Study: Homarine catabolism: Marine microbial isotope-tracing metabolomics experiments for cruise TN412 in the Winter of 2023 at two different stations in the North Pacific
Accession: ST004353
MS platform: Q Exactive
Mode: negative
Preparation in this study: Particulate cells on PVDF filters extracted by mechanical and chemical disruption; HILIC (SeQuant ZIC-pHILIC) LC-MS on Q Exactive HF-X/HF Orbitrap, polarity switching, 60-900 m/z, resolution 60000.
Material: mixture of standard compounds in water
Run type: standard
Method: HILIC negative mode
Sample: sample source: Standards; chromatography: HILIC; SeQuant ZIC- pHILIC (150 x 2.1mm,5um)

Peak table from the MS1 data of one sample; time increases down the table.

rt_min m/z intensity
12.74 163.062 1.5e5
12.74 122.035 1.5e5
12.74 148.051 1.4e5
12.74 134.035 1.4e5
12.74 133.051 1.4e5
12.74 118.040 1.3e5
12.74 171.067 1.3e5
12.74 159.067 1.2e5
12.74 150.066 1.1e5
12.74 175.062 1.0e5
12.74 147.067 1.0e5
12.74 121.040 8.4e4
12.74 189.078 5.4e4
12.74 148.112 4.9e4
12.74 310.898 3.9e4
12.74 274.945 3.4e4
12.74 288.958 2.6e4
12.76 87.008 5.7e4
12.76 230.955 4.5e4
12.77 146.024 4.8e4
12.77 151.039 4.2e4
12.77 124.097 2.6e4
12.79 61.027 6.2e4
12.84 61.036 5.8e4
12.84 116.071 5.6e4
12.85 662.103 1.1e5
12.85 142.050 6.3e4
12.87 200.041 1.4e5
12.87 258.032 7.4e4
12.87 316.023 4.3e4
12.88 136.051 1.6e5
12.88 163.062 1.5e5
12.88 82.040 1.5e5
12.88 131.035 1.4e5
12.88 95.024 1.0e5
12.90 300.924 4.4e4
12.90 93.017 3.2e4
12.91 137.940 4.8e4
12.91 195.050 3.2e4
12.93 221.972 1.6e5
